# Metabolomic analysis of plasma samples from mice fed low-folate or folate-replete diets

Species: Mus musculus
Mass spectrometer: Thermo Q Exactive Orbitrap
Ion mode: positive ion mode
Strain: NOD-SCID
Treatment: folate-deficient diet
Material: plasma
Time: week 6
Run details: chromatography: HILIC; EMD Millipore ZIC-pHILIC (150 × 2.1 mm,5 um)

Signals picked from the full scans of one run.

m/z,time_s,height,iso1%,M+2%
238.083,135,3.2e5,-,-
92.045,135,2.8e5,-,-
774.597,135,2.1e5,-,-
386.136,136,5.0e5,-,-
836.076,136,4.6e5,-,-
240.115,136,4.4e5,-,-
279.134,136,3.4e5,-,-
126.074,136,2.7e5,-,-
179.026,136,2.6e5,-,-
815.695,136,2.4e5,-,-
225.068,136,2.3e5,-,-
239.979,136,1.9e5,-,-
142.078,137,6.8e5,-,-
621.313,137,5.3e5,-,-
226.099,137,4.6e5,-,-
212.149,137,3.8e5,-,-
241.076,137,3.3e5,-,-
904.590,137,2.6e5,-,-
451.166,137,2.1e5,-,-
212.013,137,1.6e5,-,-
581.186,138,4.9e5,47,-
141.070,138,3.5e5,-,-
212.084,138,2.8e5,-,-
140.992,138,2.4e5,-,-
228.096,138,2.2e5,-,-
272.105,138,1.6e5,-,-
115.095,138,1.4e5,-,-
457.173,140,2.7e5,-,-
242.112,140,2.5e5,-,-
213.113,140,1.9e5,-,-
222.109,141,5.4e5,-,-
212.105,141,3.4e5,-,-
176.128,141,3.1e5,-,-
117.070,141,2.9e5,-,-
90.066,141,2.2e5,-,-
192.102,141,1.9e5,-,-
271.238,141,1.8e5,-,-
111.044,141,1.6e5,-,-
239.982,141,1.6e5,-,-
92.045,141,1.4e5,-,-
240.066,142,4.6e5,-,-
211.070,142,2.8e5,-,-
816.641,142,2.6e5,-,-
106.065,142,2.5e5,-,-
279.159,143,4.3e5,-,-
120.081,143,3.8e5,-,-
163.087,143,2.6e5,-,-
842.402,143,2.0e5,-,-
175.090,143,1.7e5,-,-
221.122,144,5.6e5,-,-
251.150,144,3.8e5,-,-
236.073,144,1.5e5,-,-
210.113,145,4.7e5,-,-
174.113,145,2.9e5,-,-
244.082,145,2.1e5,-,-
89.729,145,1.1e5,-,-
128.953,145,9.6e4,-,-
181.026,147,4.7e5,-,-
242.086,147,4.0e5,-,-
166.086,147,2.8e5,-,-
87.175,147,1.9e5,-,-
811.666,147,1.8e5,-,-
705.581,147,1.4e5,-,-
143.082,147,1.2e5,-,-
746.604,147,1.1e5,-,-
791.626,147,9.9e4,-,-
168.039,147,9.7e4,-,-
212.105,148,3.9e5,-,-
213.094,148,2.8e5,-,-
91.054,148,1.9e5,-,-
788.671,148,1.6e5,-,-
196.097,148,1.6e5,-,-
128.082,148,1.1e5,-,-
197.081,148,1.1e5,-,-
76.039,149,2.7e5,-,-
134.027,149,2.4e5,-,-
864.576,149,1.7e5,-,-
126.055,149,1.1e5,-,-
135.117,149,1.0e5,-,-
137.096,150,1.6e5,-,-
574.317,150,1.4e5,-,-
249.185,150,1.4e5,-,-
543.326,150,1.4e5,-,-
219.174,150,1.2e5,-,-
837.548,150,9.7e4,-,-
138.091,151,6.1e5,-,-
689.558,151,8.1e4,-,-
212.177,153,1.6e5,-,-
731.604,153,1.4e5,-,-
628.537,153,1.3e5,-,-
208.108,153,1.0e5,-,-
603.169,153,1.0e5,-,-
184.069,153,9.9e4,-,-
794.603,154,1.3e5,-,-
193.041,155,3.5e5,-,-
176.038,155,3.2e5,-,-
87.175,155,1.7e5,-,-
89.618,155,1.6e5,-,-
89.729,155,8.8e4,-,-
126.091,155,8.4e4,-,-
97.076,155,8.0e4,-,-
638.571,155,7.9e4,-,-
217.107,156,3.7e5,-,-
238.087,156,1.5e5,-,-
839.633,156,1.2e5,-,-
156.102,156,9.7e4,-,-
192.168,157,4.0e5,-,-
155.107,157,3.8e5,-,-
836.410,157,1.4e5,-,-
238.112,157,1.2e5,-,-
107.070,157,1.2e5,-,-
165.010,157,1.2e5,-,-
371.315,157,9.7e4,-,-
401.247,157,9.3e4,-,-
195.039,159,1.4e5,-,-
138.066,159,1.1e5,-,-
300.201,159,1.0e5,-,-
199.108,159,8.4e4,-,-
168.123,160,4.3e5,-,-
206.139,160,1.2e5,-,-
81.045,160,1.0e5,-,-
251.037,161,3.6e5,-,-
132.102,161,3.4e5,-,-
73.076,161,1.2e5,-,-
902.814,161,1.2e5,-,-
211.169,161,1.1e5,-,-
169.086,161,8.8e4,-,-
100.076,162,5.0e5,-,-
240.060,162,4.8e5,-,-
221.037,162,4.2e5,-,-
102.091,162,2.9e5,-,-
183.102,162,1.0e5,-,-
186.076,162,9.7e4,-,-
336.193,162,9.5e4,-,-
147.984,162,9.1e4,-,-
173.117,162,8.7e4,-,-
243.149,162,8.5e4,-,-
253.191,163,2.0e5,-,-
223.033,163,1.3e5,-,-
131.070,163,1.1e5,-,-
896.768,163,1.0e5,-,-
165.102,163,1.0e5,-,-
331.002,163,8.3e4,-,-
191.160,163,6.9e4,-,-
905.593,164,1.1e5,-,-
271.166,164,8.8e4,-,-
794.604,164,8.6e4,-,-
114.066,164,7.8e4,-,-
130.032,164,7.0e4,-,-
122.071,166,1.7e5,-,-
136.087,166,1.3e5,-,-
208.191,166,1.0e5,-,-
204.187,167,3.2e5,-,-
258.070,167,3.1e5,-,-
181.097,167,2.4e5,-,-
202.255,167,2.3e5,-,-
239.066,167,2.2e5,-,-
212.175,167,1.4e5,-,-
211.108,167,1.0e5,-,-
240.123,167,8.7e4,-,-
225.123,167,8.7e4,-,-
297.160,167,6.8e4,-,-
235.169,167,6.4e4,-,-
202.169,168,5.1e5,-,-
162.076,168,4.3e5,-,-
400.244,168,3.8e5,-,-
226.069,168,3.1e5,-,-
127.039,168,2.0e5,-,-
185.092,168,1.1e5,-,-
229.199,168,9.6e4,-,-
163.039,168,8.3e4,-,-
848.767,168,8.3e4,-,-
257.149,169,3.7e5,-,-
370.354,169,2.0e5,-,-
90.066,169,1.1e5,-,-
151.112,169,9.5e4,-,-
237.123,169,9.0e4,-,-
746.604,169,7.7e4,-,-
245.095,170,3.8e5,-,-
85.065,170,1.9e5,-,-
872.767,170,1.3e5,-,-
87.044,170,1.0e5,-,-
430.380,170,8.9e4,-,-
746.568,170,8.9e4,-,-
139.087,170,8.3e4,-,-
102.091,172,5.1e5,-,-
158.045,172,4.4e5,-,-
203.178,172,2.8e5,-,-
89.618,172,1.1e5,-,-
186.149,172,8.3e4,-,-
121.028,172,6.9e4,-,-
175.087,173,4.1e5,-,-
251.103,173,2.1e5,-,-
911.477,173,1.3e5,-,-
314.180,173,1.3e5,-,-
310.310,173,6.3e4,-,-
130.065,174,4.9e5,-,-
198.112,174,1.1e5,-,-
246.187,174,1.0e5,-,-
208.108,174,1.0e5,-,-
192.131,174,1.0e5,-,-
123.117,174,9.9e4,-,-
202.103,175,2.3e5,-,-
874.783,175,2.1e5,70,-
173.081,175,1.7e5,-,-
192.069,175,1.2e5,-,-
92.008,175,1.1e5,-,-
158.060,175,8.2e4,-,-
139.112,175,7.9e4,-,-
836.077,176,2.7e5,-,-
113.071,176,2.3e5,-,-
206.175,176,2.0e5,-,-
208.154,176,1.7e5,-,-
84.620,176,1.2e5,-,-
380.173,176,1.2e5,-,-
74.068,176,9.2e4,-,-
140.071,176,8.8e4,-,-
216.123,176,8.7e4,-,-
812.671,176,8.5e4,-,-
402.212,178,3.0e5,-,-
204.069,178,1.2e5,-,-
404.118,178,8.9e4,-,-
768.551,178,8.8e4,-,-
139.075,178,8.6e4,-,-
83.049,178,8.5e4,-,-
123.019,179,2.1e5,-,-
204.187,179,1.8e5,-,-
155.082,179,1.7e5,-,-
156.138,179,1.5e5,-,-
212.128,179,1.2e5,-,-
181.122,179,7.8e4,-,-
87.062,179,7.5e4,-,-
126.103,180,6.0e5,-,-
235.119,180,4.6e5,-,-
157.170,180,3.0e5,-,-
127.050,180,2.3e5,-,-
498.346,180,1.0e5,-,-
366.210,180,9.9e4,-,-
164.082,180,8.9e4,-,-
79.041,180,8.9e4,-,-
284.295,180,8.8e4,-,-
168.066,180,8.2e4,-,-
170.081,180,7.5e4,-,-
146.060,180,6.3e4,-,-
369.351,181,6.7e5,-,-
124.052,181,6.0e5,-,-
212.103,181,2.5e5,-,-
80.049,181,2.0e5,-,-
167.107,181,1.5e5,-,-
434.129,181,1.4e5,-,-
842.401,181,1.2e5,158,-
229.118,181,1.1e5,-,-
264.123,181,1.0e5,-,-
257.165,181,1.0e5,-,-
394.189,181,8.5e4,-,-
129.091,181,7.0e4,-,-
422.097,182,4.0e5,25,34
836.411,182,1.4e5,-,-
119.086,182,1.0e5,-,-
157.097,182,8.0e4,-,-
838.559,182,7.5e4,-,-
215.103,182,6.7e4,-,-
98.071,184,4.5e5,-,-
144.066,184,2.3e5,-,-
110.071,184,2.1e5,-,-
101.071,184,2.1e5,-,-
621.564,184,1.8e5,-,-
97.076,184,1.5e5,-,-
137.082,184,9.9e4,-,-
138.103,184,9.8e4,-,-
270.134,184,7.6e4,-,-
143.007,185,1.7e5,-,-
107.070,185,9.7e4,-,-
91.971,185,9.4e4,-,-
121.029,185,6.7e4,-,-
190.050,186,4.6e5,13,-
86.060,186,4.1e5,-,-
177.066,186,1.8e5,-,-
150.058,186,1.7e5,-,-
200.084,186,1.6e5,-,-
205.097,186,1.4e5,-,-
112.076,186,1.4e5,-,-
92.008,186,1.4e5,-,-
252.123,186,9.8e4,-,-
199.108,186,8.4e4,-,-
151.112,186,8.4e4,-,-
184.097,186,8.3e4,-,-
87.175,186,7.9e4,-,-
225.110,186,6.9e4,-,-
135.055,186,6.5e4,-,-
835.744,187,4.4e5,-,-
188.071,187,2.5e5,-,-
224.055,187,1.1e5,-,-
836.544,187,1.1e5,-,-
122.060,187,8.3e4,-,-
138.055,187,8.3e4,-,-
211.108,187,6.2e4,-,-
104.071,188,5.2e5,-,-
141.010,188,4.3e5,-,-
188.128,188,2.2e5,-,-
229.097,188,1.6e5,-,-
233.113,188,1.2e5,-,-
843.069,188,1.0e5,104,-
775.392,188,9.6e4,-,-
269.090,188,7.0e4,-,-
175.148,188,6.1e4,-,-
201.102,190,2.9e5,-,-
247.173,190,1.7e5,-,-
159.092,190,1.5e5,-,-
226.107,190,1.5e5,-,-
212.015,190,1.3e5,-,-
125.096,190,1.2e5,-,-
705.580,190,8.0e4,-,-
100.112,190,7.8e4,-,-
433.126,191,7.1e5,-,-
202.050,191,1.3e5,-,-
271.319,191,1.3e5,-,-
244.154,191,1.1e5,-,-
152.071,191,1.1e5,-,-
157.052,191,9.6e4,-,-
97.040,191,8.6e4,-,-
195.088,191,7.0e4,-,-
192.087,192,2.1e5,-,-
250.094,192,1.9e5,-,-
240.179,192,1.7e5,-,-
140.034,192,1.0e5,-,-
126.055,192,9.8e4,-,-
933.959,192,9.6e4,-,-
840.732,192,8.8e4,-,-
174.055,192,8.1e4,-,-
135.081,192,7.6e4,-,-
212.165,192,6.8e4,-,-
154.086,193,3.4e5,-,-
690.617,193,1.2e5,-,-
200.165,193,7.4e4,-,-
244.119,193,6.6e4,-,-
270.315,194,5.2e5,-,-
128.071,194,3.1e5,-,-
124.112,194,2.1e5,-,-
228.232,194,1.7e5,-,-
153.055,194,1.0e5,-,-
152.107,194,8.4e4,-,-
203.058,194,8.1e4,-,-
92.045,194,7.8e4,-,-
194.886,194,7.1e4,-,-
98.984,194,6.6e4,-,-
169.134,194,6.3e4,-,-
192.888,194,6.0e4,-,-
142.123,196,3.3e5,-,-
128.954,196,1.8e5,-,-
86.951,196,1.1e5,-,-
324.845,196,1.1e5,-,-
232.118,196,1.0e5,-,-
92.008,196,1.0e5,-,-
322.847,196,9.2e4,-,-
210.899,196,8.9e4,-,-
236.916,196,6.6e4,-,-
252.997,196,6.4e4,-,-
405.199,197,2.0e5,-,-
452.737,197,8.9e4,-,-
210.111,197,6.7e4,-,-
212.178,198,1.6e5,-,-
253.128,198,1.2e5,-,-
188.092,198,1.2e5,-,-
153.091,198,1.2e5,-,-
805.553,198,9.5e4,-,-
168.102,198,8.9e4,-,-
190.086,198,8.2e4,-,-
119.090,198,6.6e4,-,-
744.553,198,6.1e4,-,-
148.043,199,3.5e5,-,-
84.508,199,2.1e5,-,-
283.165,199,8.2e4,-,-
275.164,199,7.3e4,-,-
705.581,199,6.9e4,-,-
199.108,199,6.3e4,-,-
287.160,199,6.0e4,-,-
242.223,200,1.5e5,-,-
123.117,200,6.4e4,-,-
85.076,202,2.6e5,-,-
212.012,202,1.4e5,-,-
103.087,202,9.3e4,-,-
816.642,202,7.0e4,-,-
89.618,202,6.8e4,-,-
768.552,202,6.5e4,-,-
212.087,203,3.3e5,-,-
212.081,203,1.5e5,-,-
149.071,203,1.3e5,-,-
898.783,203,1.2e5,55,-
272.186,203,1.2e5,-,-
621.063,203,9.9e4,-,-
178.053,203,9.0e4,-,-
114.055,203,6.2e4,-,-
212.106,204,3.3e5,-,-
245.150,204,9.7e4,-,-
239.149,204,6.4e4,-,-
152.082,204,6.4e4,-,-
208.191,205,1.0e5,-,-
166.123,205,9.6e4,-,-
843.070,205,8.2e4,-,-
